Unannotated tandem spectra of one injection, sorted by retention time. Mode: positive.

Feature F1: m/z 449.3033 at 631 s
[[123.1195,9],[155.0098,14],[183.0430,100],[225.0758,10],[357.0456,8],[403.2348,10],[425.2974,8],[430.3558,8],[447.3426,10],[447.3813,9]]

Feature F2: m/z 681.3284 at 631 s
[[446.2134,25],[459.2127,27],[487.2123,20],[575.2637,76],[576.2741,30],[603.2701,27],[635.2911,100],[636.2933,50],[637.2812,21],[679.4536,27]]

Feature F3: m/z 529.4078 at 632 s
[[181.0838,12],[259.1645,12],[279.0821,10],[286.1062,12],[338.1712,11],[484.1895,11],[526.2767,10],[527.3210,11],[527.3957,41],[529.4061,100]]

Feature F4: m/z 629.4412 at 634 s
[[111.0451,32],[137.0598,87],[277.1773,80],[335.2637,46],[352.2220,33],[474.2039,38],[575.2672,41],[611.4380,42],[612.4351,37],[629.4453,100]]

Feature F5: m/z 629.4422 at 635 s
[[137.0586,100],[161.0929,34],[277.1778,79],[335.2584,70],[351.2262,56],[575.2662,47],[585.4096,55],[611.4373,66],[612.4250,48],[627.4096,33]]

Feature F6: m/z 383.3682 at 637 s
[[81.0701,18],[121.0624,15],[123.0404,18],[175.1508,15],[257.0803,39],[258.0860,13],[259.0965,19],[313.1438,100],[314.1452,15],[383.3654,54]]

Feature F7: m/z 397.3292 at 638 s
[[91.0574,15],[159.1147,18],[181.1274,18],[199.0720,17],[211.1489,28],[290.0930,18],[305.1345,25],[377.3330,15],[395.3316,24],[397.3237,100]]

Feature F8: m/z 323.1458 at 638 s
[[177.0135,22],[183.0795,21],[241.0476,39],[255.0642,32],[271.0986,34],[281.0743,50],[282.0788,18],[297.1072,27],[299.0892,19],[323.1486,100]]

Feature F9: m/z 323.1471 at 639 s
[[97.0317,11],[123.0425,12],[213.0536,30],[251.1267,15],[255.0632,18],[259.1012,12],[281.0812,79],[297.1144,18],[299.0821,17],[323.1462,100]]

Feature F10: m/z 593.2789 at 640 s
[[177.0525,17],[308.0876,14],[349.1382,21],[505.2208,22],[533.2600,23],[534.2632,19],[590.4205,17],[591.2917,31],[591.4052,27],[593.2773,100]]

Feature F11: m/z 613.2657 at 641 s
[[353.2984,11],[369.2045,14],[379.1898,8],[425.2024,13],[451.2189,11],[526.2577,27],[527.2619,17],[553.2433,22],[554.2493,25],[613.2678,100]]

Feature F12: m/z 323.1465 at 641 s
[[123.1153,18],[239.0719,21],[241.0484,26],[253.0839,20],[271.0988,24],[281.0750,26],[285.1217,24],[290.1919,29],[297.1168,24],[323.1491,100]]

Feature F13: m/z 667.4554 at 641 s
[[243.1678,10],[291.1761,11],[333.2088,21],[349.1422,8],[436.2264,7],[441.3788,11],[447.2433,9],[665.3892,14],[665.4329,15],[667.4487,100]]

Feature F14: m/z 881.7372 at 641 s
[[137.0580,6],[233.1953,9],[425.2141,5],[441.3745,100],[442.3734,20],[443.3842,10],[475.2095,6],[878.3741,7],[879.4515,9],[879.6411,8]]

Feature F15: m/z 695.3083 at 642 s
[[507.2443,12],[550.2479,11],[579.2576,22],[589.2510,11],[593.2715,10],[608.2980,27],[609.3032,30],[635.2886,14],[649.2578,11],[695.3064,100]]

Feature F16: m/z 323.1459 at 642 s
[[128.0618,16],[155.0848,23],[213.0588,28],[217.0487,25],[239.0684,26],[241.0460,21],[281.0805,41],[285.1115,17],[297.1148,29],[323.1448,100]]

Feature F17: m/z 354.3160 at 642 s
[[87.0233,54],[139.0791,60],[172.0663,44],[176.0487,51],[201.0513,49],[313.2861,68],[321.1075,48],[331.3020,100],[332.3072,56],[352.2249,53]]

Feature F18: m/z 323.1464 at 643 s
[[123.0397,14],[225.0897,14],[239.0724,33],[241.0482,29],[255.0656,15],[267.0651,14],[271.0982,19],[281.0764,100],[282.0808,19],[323.1464,91]]

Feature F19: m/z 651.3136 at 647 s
[[407.2228,34],[475.2170,36],[490.2340,29],[559.2684,35],[575.2665,69],[578.2817,100],[607.3339,49],[649.3010,75],[649.4583,30],[651.3220,85]]

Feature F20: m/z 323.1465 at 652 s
[[213.0555,12],[253.0864,16],[255.0634,14],[271.0897,26],[281.0826,45],[282.0855,24],[285.1136,15],[297.1145,13],[307.2957,13],[323.1474,100]]

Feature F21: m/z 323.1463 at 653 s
[[211.0728,13],[213.0540,12],[227.0684,14],[239.0726,18],[245.1997,15],[263.1216,15],[281.0831,68],[285.2701,24],[311.1223,18],[323.1451,100]]

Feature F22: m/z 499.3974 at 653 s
[[123.0413,5],[181.1235,3],[223.1475,4],[259.1932,4],[267.1375,3],[377.1638,3],[456.3605,3],[497.2652,10],[497.5324,4],[499.3943,100]]

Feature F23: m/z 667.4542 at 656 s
[[135.0970,13],[225.1119,13],[333.2026,20],[389.2366,17],[488.7322,13],[539.5413,16],[665.3290,16],[665.3713,14],[665.5128,13],[667.4641,100]]

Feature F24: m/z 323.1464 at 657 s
[[185.0595,18],[213.0543,18],[239.0710,14],[241.0479,28],[255.0665,14],[281.0791,50],[285.2747,26],[299.0921,19],[321.1484,12],[323.1469,100]]

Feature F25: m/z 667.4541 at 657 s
[[95.0884,22],[227.0621,22],[311.1616,23],[333.2101,48],[349.1314,30],[397.4579,31],[664.4938,46],[665.3141,39],[665.3887,23],[667.4505,100]]

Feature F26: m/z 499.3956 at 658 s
[[176.9892,12],[310.1865,13],[358.2428,12],[462.3396,14],[481.2581,13],[483.4052,25],[492.4303,11],[497.2725,16],[497.3577,25],[499.3944,100]]

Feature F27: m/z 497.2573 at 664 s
[[91.0378,32],[97.0280,36],[166.9879,30],[189.0036,38],[205.0847,27],[225.0409,37],[313.2726,32],[332.1501,46],[335.1548,100],[495.2605,33]]

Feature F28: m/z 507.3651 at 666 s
[[81.0716,10],[114.8530,6],[205.1222,6],[251.0698,17],[280.1321,7],[281.0782,31],[481.3839,6],[505.3674,6],[505.3928,6],[507.3692,100]]

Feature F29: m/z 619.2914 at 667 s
[[430.2134,9],[444.2281,7],[445.2352,10],[459.2601,6],[473.2329,7],[474.2470,8],[487.2507,19],[488.2498,8],[559.2734,10],[619.2919,100]]

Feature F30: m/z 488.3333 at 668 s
[[131.0802,6],[155.0901,6],[177.1120,6],[241.1079,7],[243.0649,5],[260.1028,7],[314.2722,5],[477.3415,7],[485.3613,6],[488.3341,100]]

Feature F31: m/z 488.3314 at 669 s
[[111.1170,6],[162.0580,6],[168.1520,7],[219.0684,7],[351.6960,8],[427.3560,7],[453.3396,8],[485.3189,8],[486.1114,8],[488.3333,100]]

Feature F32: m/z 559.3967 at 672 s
[[189.1265,2],[223.1307,7],[281.1740,2],[283.2023,2],[304.2699,4],[327.1496,3],[540.4037,3],[557.1271,3],[557.4407,22],[559.3968,100]]

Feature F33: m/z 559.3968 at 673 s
[[94.0786,2],[161.0926,2],[223.1318,4],[279.1611,3],[343.2133,2],[469.3808,3],[544.3397,3],[557.3792,3],[557.4373,26],[559.3976,100]]

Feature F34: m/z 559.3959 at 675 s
[[147.0985,4],[172.0910,4],[203.1783,4],[223.1290,7],[257.1685,4],[279.1555,9],[280.1556,3],[337.2689,4],[557.4426,36],[559.3961,100]]

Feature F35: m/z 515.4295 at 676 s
[[149.1312,9],[167.1419,9],[239.2371,14],[241.1807,7],[259.1908,100],[260.1927,17],[313.2740,91],[314.2750,19],[497.4224,66],[498.4236,26]]

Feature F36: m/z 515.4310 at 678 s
[[111.1157,13],[256.2637,15],[259.1902,61],[260.1962,21],[313.2759,72],[314.2812,13],[497.4188,100],[498.4227,22],[499.4233,13],[513.4129,73]]

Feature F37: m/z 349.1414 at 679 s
[[165.0863,6],[167.1833,6],[173.1201,6],[252.2349,6],[281.2015,6],[287.1211,7],[300.1718,7],[341.2260,6],[347.2693,6],[349.1438,100]]

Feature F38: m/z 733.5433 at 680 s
[[175.1333,3],[182.0574,2],[259.0958,2],[281.0642,2],[286.1315,2],[293.1700,2],[406.3019,2],[471.3511,2],[731.4575,2],[733.5441,100]]

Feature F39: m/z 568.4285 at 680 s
[[119.0879,30],[133.1004,26],[148.1283,21],[158.1023,22],[183.1205,26],[191.1409,25],[193.0932,29],[476.3702,40],[477.3665,22],[568.4277,100]]

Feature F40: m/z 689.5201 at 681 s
[[137.0583,1],[165.1014,1],[211.1072,1],[295.1198,1],[349.1432,1],[528.0931,1],[580.2996,1],[686.4565,1],[687.5260,1],[689.5182,100]]

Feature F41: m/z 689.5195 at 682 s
[[181.0834,2],[349.1589,1],[426.0738,1],[528.0927,2],[561.4540,2],[561.4827,1],[686.4625,1],[687.3704,1],[687.4887,3],[689.5217,100]]

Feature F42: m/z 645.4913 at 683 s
[[119.0847,1],[227.1223,1],[314.2815,1],[335.1810,3],[457.3211,1],[461.1761,1],[539.2374,2],[642.3529,1],[643.2909,43],[645.4910,100]]

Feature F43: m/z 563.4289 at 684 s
[[83.0842,8],[181.0954,11],[221.1202,9],[229.0828,12],[235.0997,11],[405.2013,9],[461.2692,9],[561.1358,9],[561.4119,12],[563.4314,100]]

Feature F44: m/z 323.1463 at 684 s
[[85.1002,16],[97.1003,29],[168.1795,11],[193.0919,13],[239.0691,20],[259.1011,12],[281.0792,55],[299.0848,12],[321.1533,20],[323.1439,100]]

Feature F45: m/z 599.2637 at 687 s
[[133.0847,2],[283.2686,2],[311.2957,3],[345.2407,3],[498.2084,2],[571.2322,2],[596.2850,2],[596.6151,4],[597.5903,2],[599.2655,100]]

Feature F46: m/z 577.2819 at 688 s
[[349.1417,14],[406.2146,17],[421.2367,22],[445.2050,15],[461.2035,14],[503.2433,46],[504.2442,27],[549.2836,74],[550.2854,46],[577.2794,100]]

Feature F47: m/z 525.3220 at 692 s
[[186.9769,2],[237.1044,2],[265.0877,2],[336.7690,2],[485.3661,2],[522.5851,2],[523.2995,3],[523.3143,3],[523.6028,2],[525.3221,100]]

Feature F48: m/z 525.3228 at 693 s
[[123.0439,1],[157.9887,1],[281.0782,2],[293.1786,1],[311.1439,2],[367.7493,1],[463.3803,1],[485.3549,2],[523.3137,2],[525.3224,100]]

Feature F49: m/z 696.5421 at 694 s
[[97.0323,9],[250.2496,11],[262.2549,100],[263.2562,30],[313.2759,9],[516.4739,30],[575.4990,14],[693.4388,10],[694.5134,11],[696.5448,66]]

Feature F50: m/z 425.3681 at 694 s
[[95.0871,72],[109.1002,86],[133.1021,85],[139.1132,63],[149.1386,72],[193.0900,76],[231.2106,100],[407.3663,58],[409.3876,89],[423.2051,58]]

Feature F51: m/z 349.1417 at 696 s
[[83.0490,11],[123.0812,22],[147.0448,10],[158.1127,10],[179.1239,15],[291.0440,12],[293.2054,10],[347.1710,11],[347.2185,12],[349.1441,100]]

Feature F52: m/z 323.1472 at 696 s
[[183.0814,25],[239.0657,28],[241.0495,33],[255.0573,20],[265.1218,26],[281.0767,100],[282.0767,20],[285.1118,20],[297.1126,33],[323.1508,99]]

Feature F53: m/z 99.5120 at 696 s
[[78.9966,21],[88.0050,28],[89.0007,24],[97.0089,100],[98.0025,16]]

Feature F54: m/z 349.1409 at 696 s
[[150.8557,13],[157.0308,11],[179.1083,13],[193.1574,15],[214.0019,11],[235.1275,11],[277.1398,12],[329.2835,11],[347.0186,12],[349.1429,100]]

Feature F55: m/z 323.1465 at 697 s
[[183.0794,11],[203.0361,12],[213.0518,18],[241.0439,24],[255.0611,14],[281.0735,41],[311.1300,13],[321.1393,18],[321.1684,11],[323.1481,100]]

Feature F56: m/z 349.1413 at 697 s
[[184.8888,100],[192.0912,67],[201.0093,55],[211.2055,51],[237.9921,58],[253.2057,44],[264.8250,51],[291.1558,49],[307.2231,69],[347.2131,55]]

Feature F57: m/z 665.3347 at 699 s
[[473.2316,16],[503.2524,17],[504.2524,17],[549.2885,24],[559.2723,83],[560.2771,44],[577.2748,16],[619.2897,38],[620.2991,18],[665.3344,100]]

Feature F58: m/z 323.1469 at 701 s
[[173.0589,20],[183.0816,19],[227.0684,22],[239.0705,45],[261.8897,17],[281.0775,65],[285.1181,24],[297.1114,43],[321.1645,24],[323.1497,100]]

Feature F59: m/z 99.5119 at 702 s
[[79.9970,22],[88.0040,67],[88.9998,16],[93.0034,7],[95.9736,7],[97.0096,100]]

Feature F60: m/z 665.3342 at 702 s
[[430.2108,10],[485.2321,11],[503.2416,16],[549.2861,15],[559.2761,50],[560.2705,15],[619.2944,32],[663.3167,12],[663.4584,10],[665.3365,100]]

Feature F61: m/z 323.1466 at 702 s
[[141.9826,17],[185.0580,17],[189.0508,11],[198.0396,10],[213.0552,13],[241.0493,18],[243.0643,18],[281.0771,65],[297.1118,13],[323.1470,100]]

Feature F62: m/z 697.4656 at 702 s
[[201.0538,23],[309.1357,17],[363.2054,18],[572.4713,20],[573.4805,55],[575.5078,50],[576.5077,23],[683.5198,15],[695.4774,33],[697.4679,100]]

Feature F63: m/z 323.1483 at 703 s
[[183.0828,14],[185.0516,10],[211.0736,13],[213.0532,14],[239.0702,20],[271.1009,35],[281.0775,37],[297.1198,18],[299.0884,16],[323.1466,100]]

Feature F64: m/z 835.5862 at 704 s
[[85.0973,8],[184.0771,14],[197.0759,7],[575.5070,16],[671.5394,72],[672.5468,24],[831.5972,12],[833.5615,11],[833.6428,14],[835.5818,100]]

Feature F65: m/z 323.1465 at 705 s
[[183.0765,19],[213.0516,25],[239.0740,21],[241.0487,17],[271.0923,17],[281.0774,23],[297.1108,22],[311.1299,15],[321.1362,15],[323.1476,100]]

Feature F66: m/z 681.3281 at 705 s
[[220.1399,33],[236.2195,28],[421.2422,29],[503.2484,70],[549.2811,53],[593.2740,100],[593.3167,30],[594.2697,38],[677.5060,39],[679.4697,31]]

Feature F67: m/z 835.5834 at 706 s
[[421.2285,9],[501.3825,10],[579.4462,8],[671.5374,65],[672.5468,15],[673.5463,14],[831.5519,9],[831.6403,8],[833.5956,14],[835.5809,100]]

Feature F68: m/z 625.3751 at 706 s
[[123.0410,3],[335.2621,3],[340.3535,2],[497.4302,4],[622.0300,5],[622.3126,4],[622.4592,2],[623.3102,4],[623.3578,2],[625.3756,100]]

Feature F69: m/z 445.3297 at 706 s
[[109.1021,5],[167.1479,7],[199.1433,5],[215.1207,7],[399.2905,7],[400.2932,6],[428.3571,6],[443.2053,9],[443.2279,11],[445.3340,100]]

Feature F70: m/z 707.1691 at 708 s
[[223.0711,3],[225.0434,2],[299.0620,2],[356.0695,2],[371.0959,2],[372.1049,2],[373.0983,3],[415.2062,2],[705.5640,2],[707.1674,100]]

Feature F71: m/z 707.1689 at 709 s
[[225.0435,13],[577.5208,6],[581.8729,6],[648.4874,7],[648.5317,7],[703.4837,10],[703.5563,12],[705.4755,9],[705.5512,10],[707.1753,100]]

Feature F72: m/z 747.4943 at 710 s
[[123.1205,17],[148.9978,68],[173.1367,22],[306.2789,20],[329.1590,17],[467.2541,16],[622.4996,17],[745.4913,20],[745.5538,16],[747.5017,100]]

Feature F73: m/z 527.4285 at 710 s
[[95.0855,6],[206.0457,6],[251.1275,6],[251.1644,8],[267.0987,6],[363.1918,6],[483.3474,9],[507.4518,6],[525.3110,8],[527.4306,100]]

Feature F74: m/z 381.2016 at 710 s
[[137.0278,9],[139.0426,9],[215.0367,9],[257.0753,23],[267.0818,8],[271.0963,15],[305.2466,8],[313.1458,100],[314.1458,10],[379.1705,10]]

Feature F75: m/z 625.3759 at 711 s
[[111.0807,10],[223.0937,14],[497.4193,100],[498.4212,15],[622.0402,16],[622.3143,13],[623.0256,13],[623.3694,14],[623.4768,11],[625.3730,85]]

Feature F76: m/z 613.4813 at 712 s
[[93.0679,9],[95.0830,7],[123.1182,11],[135.1160,7],[261.2230,11],[335.2593,23],[337.2784,12],[595.4752,12],[611.2997,8],[613.4861,100]]

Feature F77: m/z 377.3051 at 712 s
[[123.0822,12],[137.1294,4],[161.1351,3],[179.1411,11],[180.1464,4],[187.1470,4],[313.1465,16],[319.1909,3],[332.9065,3],[377.3083,100]]

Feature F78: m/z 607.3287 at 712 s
[[349.1469,33],[449.2376,11],[460.2276,11],[461.2309,12],[561.2942,35],[562.2882,34],[563.3056,18],[604.4315,14],[605.4318,12],[607.3255,100]]

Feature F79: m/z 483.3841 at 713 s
[[123.0442,5],[133.1007,6],[149.0962,10],[195.0953,8],[252.1357,6],[277.1782,5],[288.2436,5],[407.1758,5],[481.2510,9],[483.3876,100]]

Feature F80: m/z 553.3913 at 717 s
[[133.1003,11],[231.2105,13],[260.2387,86],[261.2393,16],[278.2457,17],[514.4623,18],[532.4730,100],[533.4802,52],[550.6274,21],[553.3915,80]]

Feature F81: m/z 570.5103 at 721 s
[[123.1199,10],[262.2543,40],[263.2411,12],[280.2657,40],[281.2683,14],[298.2785,21],[552.4974,100],[553.5052,29],[567.4290,12],[570.5123,98]]

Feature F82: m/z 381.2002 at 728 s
[[80.9476,11],[123.0427,12],[198.1907,11],[209.0783,13],[257.0835,21],[297.1289,13],[313.1446,100],[314.1519,25],[379.1955,13],[379.2479,10]]

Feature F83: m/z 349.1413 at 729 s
[[97.0626,4],[179.1441,9],[207.1064,5],[225.8860,5],[249.1482,5],[291.1548,4],[293.1335,4],[347.1803,8],[347.2658,4],[349.1430,100]]

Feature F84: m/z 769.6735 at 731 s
[[81.0690,21],[164.9825,14],[179.0014,35],[180.9833,14],[194.9950,17],[213.0062,13],[229.0016,24],[767.4473,19],[767.5097,15],[769.6754,100]]

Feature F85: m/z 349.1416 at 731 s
[[139.1107,6],[149.0968,6],[152.0777,7],[179.1470,12],[192.0845,8],[283.1883,6],[286.0724,6],[347.1938,7],[347.2574,7],[349.1428,100]]

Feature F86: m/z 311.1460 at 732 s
[[109.1034,17],[163.0757,23],[167.0393,18],[181.0829,20],[215.0322,18],[251.0607,17],[253.1016,17],[272.9430,20],[309.1404,21],[311.1427,100]]

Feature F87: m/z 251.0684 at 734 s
[[82.9474,62],[90.9780,33],[166.1548,24],[169.1324,37],[191.0687,43],[191.0863,37],[195.0662,29],[209.1199,26],[251.0691,100]]

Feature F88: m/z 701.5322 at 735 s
[[177.1268,20],[337.2803,25],[347.2554,40],[573.4896,100],[574.4924,23],[575.5050,70],[576.5018,24],[683.5173,42],[699.5146,20],[701.5298,54]]

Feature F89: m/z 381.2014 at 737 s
[[166.1716,14],[197.0732,19],[209.0790,19],[215.0283,19],[271.0962,17],[313.1460,100],[314.1459,23],[379.2173,19],[379.2702,23],[381.2023,46]]

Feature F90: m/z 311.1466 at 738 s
[[123.0459,35],[150.1314,19],[182.0830,19],[184.9960,24],[239.2380,21],[243.0592,23],[251.1315,21],[253.1390,19],[309.1347,21],[311.1505,100]]

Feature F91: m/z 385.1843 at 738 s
[[82.9479,25],[90.9769,19],[116.9746,21],[121.0680,22],[123.0437,34],[137.0563,38],[383.1736,37],[383.2118,52],[383.2422,49],[385.1818,100]]

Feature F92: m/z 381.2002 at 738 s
[[95.0848,15],[216.0733,9],[257.0802,18],[285.1070,11],[313.1411,100],[314.1475,12],[379.1463,13],[379.1789,12],[379.2141,19],[379.2521,12]]

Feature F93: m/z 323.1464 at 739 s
[[211.0708,14],[213.0569,25],[239.0676,25],[241.0486,24],[261.8894,16],[271.0979,22],[281.0796,63],[282.0852,20],[297.1065,16],[323.1480,100]]

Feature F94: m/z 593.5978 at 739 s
[[101.0625,7],[109.1002,9],[309.3299,12],[310.3100,100],[311.3170,13],[327.3413,26],[339.2892,7],[591.2721,7],[591.4777,54],[593.6041,58]]

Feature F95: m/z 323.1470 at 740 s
[[183.0782,9],[193.0802,11],[239.0639,24],[241.0861,8],[261.8897,9],[271.0937,9],[281.0809,18],[294.0783,8],[297.1102,14],[323.1485,100]]

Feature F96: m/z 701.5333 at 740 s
[[337.2805,46],[347.2576,100],[348.2623,37],[421.2957,64],[573.4889,70],[575.5072,60],[683.5212,48],[684.5363,32],[698.5025,43],[701.5353,64]]

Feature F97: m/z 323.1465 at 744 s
[[171.0841,9],[213.0548,9],[239.0765,14],[241.0526,7],[266.1092,7],[271.0988,9],[281.0752,22],[285.1160,8],[297.1136,9],[323.1453,100]]

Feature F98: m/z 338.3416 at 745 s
[[97.0650,9],[97.1021,12],[123.0404,9],[125.0935,11],[135.1147,12],[149.1326,11],[303.3044,10],[319.1538,9],[321.3134,11],[338.3372,100]]

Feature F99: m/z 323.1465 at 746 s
[[199.0734,8],[213.0536,12],[235.1299,11],[237.0968,8],[255.0709,10],[281.0853,16],[282.0863,11],[297.1138,13],[311.1338,12],[323.1483,100]]

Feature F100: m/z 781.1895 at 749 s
[[123.1160,21],[226.9548,11],[337.1646,19],[372.1028,14],[574.4842,21],[761.6284,11],[777.4247,13],[777.5792,17],[779.5814,16],[781.1868,100]]

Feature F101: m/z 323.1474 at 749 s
[[168.0722,7],[217.0474,10],[237.1109,10],[241.0486,15],[255.0617,7],[271.0918,9],[281.0737,19],[285.1207,8],[299.0940,7],[323.1482,100]]

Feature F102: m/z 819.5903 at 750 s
[[141.0930,5],[163.0318,5],[207.0741,5],[223.0949,7],[262.2477,6],[815.5734,8],[816.5972,9],[817.4224,5],[817.5640,10],[819.5910,100]]

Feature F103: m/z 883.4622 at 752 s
[[135.1218,4],[270.9842,5],[323.1905,6],[329.0260,12],[553.3553,5],[605.2377,46],[606.2415,16],[607.2429,6],[879.6135,4],[883.4603,100]]

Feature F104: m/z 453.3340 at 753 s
[[187.0361,82],[188.0417,6],[205.0443,5],[237.1180,3],[342.9928,3],[391.2116,3],[392.3283,3],[451.2224,12],[451.3055,6],[453.3348,100]]

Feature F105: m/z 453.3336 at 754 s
[[187.0370,54],[188.0403,3],[205.0514,2],[209.0832,1],[267.1207,1],[367.1709,1],[436.4208,1],[451.2264,2],[453.3347,100]]

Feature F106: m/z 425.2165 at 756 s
[[123.0406,15],[163.1123,20],[165.0917,100],[195.0973,17],[205.1209,24],[235.1308,14],[423.1513,15],[423.2012,29],[423.2435,17],[425.2195,35]]

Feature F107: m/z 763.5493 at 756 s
[[123.0391,3],[147.0420,9],[245.1554,2],[318.1796,17],[319.1844,3],[745.5231,3],[760.4435,2],[761.4091,3],[761.5884,5],[763.5478,100]]

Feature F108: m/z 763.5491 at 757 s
[[121.0988,3],[147.0418,11],[191.1061,5],[194.9978,3],[197.0768,4],[318.1806,26],[745.5428,6],[761.5322,4],[761.5833,7],[763.5443,100]]

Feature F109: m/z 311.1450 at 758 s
[[118.9904,23],[123.0472,25],[129.9814,27],[206.9969,23],[211.0945,23],[221.0955,24],[237.1175,24],[257.0815,34],[309.1260,100],[309.1647,45]]

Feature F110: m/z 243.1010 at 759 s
[[128.0598,19],[131.0471,36],[173.0591,23],[178.9742,18],[184.0975,15],[185.0529,22],[189.0559,100],[201.0569,26],[229.0436,15],[243.1035,96]]

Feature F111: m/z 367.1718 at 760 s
[[80.9478,17],[132.9895,17],[137.0587,18],[193.0871,20],[208.9386,21],[237.1104,21],[265.0974,27],[334.6787,24],[365.1538,54],[367.1760,100]]

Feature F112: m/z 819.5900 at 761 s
[[99.0432,5],[151.0765,7],[197.0769,6],[215.1274,5],[281.1329,6],[311.1570,5],[338.1605,4],[815.5169,6],[817.5895,9],[819.5876,100]]

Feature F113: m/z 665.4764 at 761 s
[[123.0414,8],[151.1154,4],[327.1509,4],[337.1283,4],[345.2397,4],[437.2015,5],[475.2197,4],[647.4583,4],[663.4780,7],[665.4754,100]]

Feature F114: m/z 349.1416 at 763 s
[[111.0096,15],[136.0497,8],[137.0567,10],[180.0729,8],[193.0933,14],[223.0950,17],[237.1105,12],[247.0991,11],[347.1789,30],[349.1451,100]]

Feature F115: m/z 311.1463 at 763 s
[[83.0795,14],[193.0834,20],[215.0455,14],[225.0975,14],[229.0487,19],[237.1091,44],[243.1048,14],[253.1038,14],[309.1516,21],[311.1490,100]]

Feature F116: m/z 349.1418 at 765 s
[[95.0144,6],[179.0694,13],[191.1015,7],[223.0804,7],[251.0961,7],[289.2102,7],[291.1559,11],[347.1357,10],[347.2522,22],[349.1454,100]]

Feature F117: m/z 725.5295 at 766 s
[[597.4882,19],[598.4932,13],[599.5010,18],[600.5032,10],[601.5149,9],[707.5245,35],[708.5311,19],[722.4786,12],[723.5010,9],[725.5297,100]]

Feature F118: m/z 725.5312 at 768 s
[[337.2706,3],[371.2542,5],[427.2831,6],[597.4872,3],[599.4969,4],[707.5225,29],[708.5241,15],[709.5246,4],[723.4949,4],[725.5330,100]]

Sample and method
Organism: Citrus sinensis
Mass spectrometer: maXis 4G
Preparation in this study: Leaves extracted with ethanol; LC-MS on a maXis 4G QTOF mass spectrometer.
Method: maXis 4G LC-MS
Extract: ethanol
Material: leaf
Data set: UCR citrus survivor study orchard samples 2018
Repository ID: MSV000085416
